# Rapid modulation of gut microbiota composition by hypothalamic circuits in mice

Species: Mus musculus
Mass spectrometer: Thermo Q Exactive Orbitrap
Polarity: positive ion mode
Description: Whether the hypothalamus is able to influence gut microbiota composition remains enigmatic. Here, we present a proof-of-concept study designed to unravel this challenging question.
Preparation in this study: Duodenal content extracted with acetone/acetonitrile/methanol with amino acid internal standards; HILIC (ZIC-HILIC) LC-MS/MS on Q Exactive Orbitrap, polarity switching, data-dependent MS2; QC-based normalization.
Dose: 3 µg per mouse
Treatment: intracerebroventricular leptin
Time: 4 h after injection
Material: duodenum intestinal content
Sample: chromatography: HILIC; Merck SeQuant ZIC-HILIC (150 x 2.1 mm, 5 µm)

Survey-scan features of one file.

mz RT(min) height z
150.0771 14.07 6.5e4 -
182.0923 14.07 3.5e4 -
109.0717 14.07 3.4e4 -
137.1072 14.07 3.3e4 -
185.1283 14.07 3.1e4 -
334.6625 14.13 2.0e5 -
391.2368 14.13 1.6e5 -
220.0927 14.18 4.8e5 -
379.1454 14.18 3.5e5 -
456.2926 14.18 3.0e5 -
363.2055 14.18 2.1e5 -
614.3864 14.18 2.0e5 -
486.3032 14.18 1.3e5 -
378.1615 14.18 1.1e5 -
228.6501 14.18 1.0e5 -
460.3123 14.18 8.2e4 -
404.1921 14.18 6.5e4 -
209.9459 14.18 6.4e4 -
405.2274 14.18 5.7e4 -
86.0236 14.18 5.1e4 -
195.0875 14.18 4.7e4 -
243.6551 14.18 4.2e4 -
212.1028 14.18 3.4e4 -
90.9766 14.23 9.0e4 -
104.0706 14.29 1.2e6 -
301.1867 14.29 3.8e5 -
107.9669 14.29 2.1e5 -
482.2722 14.29 9.7e4 -
632.3399 14.29 4.5e4 -
532.2684 14.29 4.1e4 -
90.0943 14.29 3.5e4 -
149.0596 14.29 3.4e4 -
342.1557 14.34 5.0e5 1
474.3035 14.34 1.7e5 -
370.2081 14.34 1.7e5 -
277.1139 14.34 5.8e4 -
467.2609 14.34 5.3e4 -
441.2452 14.34 4.9e4 -
139.9879 14.34 4.0e4 -
476.3063 14.34 3.6e4 -
